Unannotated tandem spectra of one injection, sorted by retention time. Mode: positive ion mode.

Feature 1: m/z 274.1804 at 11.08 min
strong (>30%): 175.0564 274.1772
medium (5-30%): 104.0472 108.0425 111.0873 137.0872 146.0728 147.0580 159.0633 160.9985 173.0760 175.1118 176.0640 183.0833 186.0472 186.0864 188.0631 189.0722 202.0819 207.0446 214.0773 214.1209 230.1882 231.1098 248.1230 257.1736 272.1652 272.1965

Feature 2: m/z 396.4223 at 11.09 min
strong (>30%): 396.4188
medium (5-30%): 130.1172 130.1480 131.1532 167.0038 184.1212 277.2928 284.2844 340.3552 341.3542 342.8110 392.9830 393.2394
weak (<5%): 277.0047

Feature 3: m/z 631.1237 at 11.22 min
strong (>30%): 226.9452 522.3807 628.5063 629.5223 629.5804
medium (5-30%): 158.9598 173.0926 177.1075 184.8856 189.1410 202.1126 208.1314 209.1422 210.0784 221.1293 222.2223 230.1425 273.1828 310.8581 317.1760 355.3293 374.2363 387.2976 397.7531 411.2577 471.2933 488.4426 567.3315

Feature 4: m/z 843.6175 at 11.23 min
strong (>30%): 843.6085
medium (5-30%): 122.0923 150.1183 173.0762 231.1910 274.0089 279.0825 304.9998 306.1510 311.1107 312.1890 314.2101 318.1405 339.2867 353.1606 364.1784 391.2054 433.9594 499.3682 544.3997 549.5413 692.5268 760.5893 761.5938 762.5953 772.5647 776.5625 839.6286

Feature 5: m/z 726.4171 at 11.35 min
strong (>30%): 709.3765 710.3758 711.3790
medium (5-30%): 118.0891 133.0784 159.1328 174.0806 221.1349 237.1762 269.1853 288.1765 300.1922 305.1975 314.1850 335.7299 361.2225 419.2372 427.1144 431.2567 435.2964 467.3489 485.3047 504.7572 590.1846 600.4563 657.2182 712.3779 723.4807

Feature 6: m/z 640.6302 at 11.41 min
strong (>30%): 356.3494 640.6226
medium (5-30%): 101.0911 109.0894 123.1125 145.1172 147.0941 150.9754 156.9854 177.1104 184.7912 201.0621 216.9204 221.1355 243.1525 253.0629 283.2548 288.1715 311.2059 311.2848 327.2797 379.2338 384.3810 442.8330 578.5793 578.8153 579.6006 638.6154

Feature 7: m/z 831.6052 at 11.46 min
strong (>30%): 184.0676 239.0891 355.0650 831.5946
medium (5-30%): 146.1194 149.0398 177.8471 208.1308 295.1013 299.0627 299.8688 300.0596 307.0830 309.2784 337.8445 341.0054 348.2693 356.0656 358.0658 359.0193 371.1001 416.0347 429.0883 430.0938 475.0067 503.1131 505.1036 577.1427

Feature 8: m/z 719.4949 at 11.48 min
strong (>30%): 191.1195 226.9561 252.1573 304.1326 309.2719 319.1891 423.0919 576.5148 716.5084 716.5615 717.5233
medium (5-30%): 47.0491 190.1196 216.9193 237.1498 269.9541 311.2941 357.1404 359.3622 375.1308 448.1625 495.3363 627.6119 633.5121 683.2359 705.4872 715.5179 716.3277

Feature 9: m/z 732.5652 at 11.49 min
strong (>30%): 591.5312 592.5313
medium (5-30%): 145.1174 147.0894 192.1138 193.1355 197.1209 199.1345 203.1576 233.1349 260.1593 283.2518 288.1989 292.9606 301.1559 301.2043 302.1996 307.2585 308.9257 309.2090 314.2709 344.1387 346.9124 353.2220 599.3087 711.3782 712.3821 730.5996

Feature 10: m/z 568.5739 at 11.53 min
strong (>30%): 133.1001 141.1348 156.9842 181.0425 199.0552 235.2716 247.1863 256.1243 284.2938 286.3062 310.3320 311.2888 312.3166 312.3506 330.3276 353.3032 395.0040 565.3522
medium (5-30%): 151.0290 184.8829 197.1007 226.9478 243.9344 257.0453 276.9510 286.1766 313.3254 351.1710

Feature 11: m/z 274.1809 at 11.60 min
strong (>30%): 175.1356 186.1320 272.3146
medium (5-30%): 91.0834 101.0776 105.1107 117.0968 124.1604 130.1169 135.1713 146.1205 146.1395 147.1270 158.1229 159.1315 164.9951 172.1498 173.1508 174.1251 176.1352 188.1475 188.1830 190.1565 200.1882 214.2111 260.2478 270.7369 272.2620

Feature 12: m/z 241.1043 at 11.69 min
strong (>30%): 86.1217 110.0127 115.0239 122.1466 140.1213 144.1451 159.1326 159.1560 172.1550 183.1643 184.1487 185.1788 186.1661 195.1732 196.1948 199.2072 200.2068 206.0722 209.1949 211.2059 213.2091 214.2041 224.2287 225.2347 226.2192 239.2204 239.2590
medium (5-30%): 234.0775

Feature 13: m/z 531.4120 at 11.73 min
strong (>30%): 143.0742 144.1304
medium (5-30%): 59.9238 73.8766 135.1344 137.8383 157.0512 159.0278 161.0896 179.0636 184.9593 202.2332 249.1236 298.7720 385.4212 491.7516 515.5538 515.6215 529.5187 529.6558 529.7432
weak (<5%): 116.8601

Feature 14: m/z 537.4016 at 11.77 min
strong (>30%): 87.0981 126.9216 133.1414 143.0724 144.1370 165.1521 227.2418 230.2486 260.2815 261.2874 264.0935 280.9944 282.0027 301.3418 303.7822 309.1891 309.9454 310.2959 337.3740 355.2222 357.2203 367.4210 369.3690 372.3275 387.2539 465.9767 469.5274 523.6400

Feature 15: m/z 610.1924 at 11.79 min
strong (>30%): 355.2278 356.2300
medium (5-30%): 148.1270 149.1039 164.1765 167.1211 183.1999 221.1771 239.1945 251.2965 253.2853 279.2790 281.1750 285.1301 286.1330 287.1422 299.1931 332.3195 357.2200 369.4109 373.2573 400.1892 402.1579 405.1769 415.2164 417.2321 419.1694 607.6570

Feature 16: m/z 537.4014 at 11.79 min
strong (>30%): 108.0058 124.1300 133.0426 149.1922 157.0446 176.8188 195.2266 201.0417 225.1526 227.0498 254.2329 266.0795 269.9859 283.2975 293.2578 301.3417 305.0981 328.9977 331.2068 367.9208 369.3612 385.3568 415.3422 427.4295 427.9028 484.2677 518.7288 535.5650

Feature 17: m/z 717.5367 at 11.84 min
strong (>30%): 268.2599 289.3124 335.3387 339.3629 431.4603 475.2209 551.5743 551.7323 607.6645 648.8454 663.7581
medium (5-30%): 131.1197 133.1396 147.1579 151.1046 169.1069 173.1734 267.2049 288.3147 296.3341 305.0367 325.2306 337.3456 575.8199 599.8164 610.7341 629.8198 637.6951

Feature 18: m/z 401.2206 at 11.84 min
strong (>30%): 352.8407 353.3336
medium (5-30%): 78.0978 99.1015 108.0063 113.1075 130.0395 136.1276 144.1676 147.1265 175.0983 183.1737 195.9760 199.1597 200.1715 222.0676 248.1123 266.0798 278.2036 352.4011 352.9617 353.3625 353.8296 354.3351 354.8335 371.1049 399.3759 399.4824

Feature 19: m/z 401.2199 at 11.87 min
strong (>30%): 352.8337 354.3387
medium (5-30%): 99.0200 130.0368 157.0497 189.2341 198.0564 199.1474 200.1653 244.8062 266.0700 274.2174 281.0313 281.2014 282.7520 309.3293 319.0221 341.3187 344.8203 353.3340 353.7237 353.8309 354.8287 399.4733
weak (<5%): 264.9060 266.0993 284.1458

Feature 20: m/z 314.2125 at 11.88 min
strong (>30%): 133.1045 174.1295 175.1351 188.1486 245.2295
medium (5-30%): 107.0935 119.1131 130.1160 134.1081 146.1209 147.1186 156.1430 162.1580 172.1501 173.1621 176.1396 177.2264 179.2216 185.9711 186.1311 190.1602 192.1108 198.1710 200.1622 214.1725 216.1911 259.2228 299.2827

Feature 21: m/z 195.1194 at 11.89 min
strong (>30%): 61.9923 95.0852 108.1258 121.0824 122.1425 134.1513 137.1761 150.1873 154.1278 167.1193 168.1513 182.1642
medium (5-30%): 122.9995 150.1513 151.0329

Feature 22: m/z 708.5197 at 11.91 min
strong (>30%): 186.1964 201.2166 223.2336 231.2369 313.3388 319.3344 337.3546 347.4077 453.9029 518.0715 551.5656 552.5687 579.6448 607.6567 609.6598 612.4982 663.7452 667.5289 686.7340 704.8323 705.8176 706.8425
medium (5-30%): 104.1159 324.3038 338.3614 373.4339 422.5024 663.8093

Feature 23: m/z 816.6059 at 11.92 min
strong (>30%): 150.1870 153.1969 158.1587 184.1501 685.7431
medium (5-30%): 148.1681 151.1883 152.1846 154.1872 156.1980 157.0535 157.1436 160.0313 161.1763 180.1740 206.2470 222.1793 265.2782 271.1117 286.2939 293.1929 332.2033 389.3869 418.4422 575.5016 673.9515 706.8476 815.0457

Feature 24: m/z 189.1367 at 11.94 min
strong (>30%): 69.9733 117.1039 119.0111 132.1352 133.1414 136.9386 145.1400 146.1186 147.1534 148.1730 158.1593 159.1591 160.1683 161.1764 171.1629 172.1812 172.2234 173.1772 187.2014
medium (5-30%): 66.9990 116.0982 130.1161 131.1146 170.8056 171.8684 174.1903 185.1660 186.2074

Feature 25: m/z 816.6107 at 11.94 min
strong (>30%): 116.1325 150.1883 184.1510 269.0972 288.3243 371.2721 686.7408
medium (5-30%): 57.9698 103.0041 118.1529 158.1663 197.2030 216.2366 224.2368 237.2545 265.1920 282.3336 346.9185 353.0986 380.0894 423.5013 441.4152 450.7881 507.3791 539.6946 647.8587 687.7396 814.9551

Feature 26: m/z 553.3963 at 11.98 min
strong (>30%): 313.1761 551.6290
medium (5-30%): 125.1247 133.0784 133.0954 177.1073 203.0554 216.9205 241.0900 265.2436 268.2990 271.1802 271.2556 283.1670 286.2959 291.1743 311.3069 315.1692 376.2090 377.2169 401.1445 495.4185 532.2817 550.4645 550.6271 551.4573 551.5807 553.4002

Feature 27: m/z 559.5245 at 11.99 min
strong (>30%): 98.9082 102.0594 109.0953 121.0961 156.9841 158.9571 200.9459 238.9908 241.1023 249.1638 271.1377 271.2753 276.0542 288.1943 315.1061 323.9651 359.2099 361.1318 383.1211 403.3192 507.4158 527.4090 531.4053 541.2053 546.3691 551.9312 556.4603 557.5920

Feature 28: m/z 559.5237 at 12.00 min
strong (>30%): 133.0796 158.9599 161.0109 177.1076 181.0668 181.9353 184.8804 196.1189 230.9311 255.9081 256.2564 269.2479 301.1311 302.1989 302.7941 305.2293 317.1974 340.9160 363.2983 389.3741 408.3500 414.7797 471.0949 494.7731 499.3685 526.5011 557.4791 557.5319

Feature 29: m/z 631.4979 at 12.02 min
strong (>30%): 631.4927
medium (5-30%): 48.0011 51.0124 103.0673 117.0561 164.1187 171.1379 173.1846 177.1063 225.0434 247.8975 265.2477 267.1694 294.1754 298.9776 379.1644 404.2441 470.2669 519.3669 522.6514 563.4630 614.3444 614.8179 628.5638 629.3273 629.4792 629.6047 629.9164

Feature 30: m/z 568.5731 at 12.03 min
strong (>30%): 101.8709 152.9081 156.9842 159.8821 172.1101 173.0799 189.1469 226.8588 258.1509 261.1613 267.7226 282.2747 283.2626 284.2665 284.2927 301.1385 308.9359 311.2891 311.3123 312.3161 312.3538 332.2405 341.2693 371.1643 382.2428 383.2665 481.2939 508.9155

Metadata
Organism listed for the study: Bacteria
Mass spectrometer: maXis
Study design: Bacterial isolates from cystic fibrosis sputum were grown on artificial sputum medium or ISP2 medium and profiled by LC-MS/MS. The design allows comparing the same kind of isolates across the two media.
Medium: ISP2
Health: cystic fibrosis
Method: maXis LC-MS/MS
Material: bacterial culture
Study: CF sputum bacterial isolates
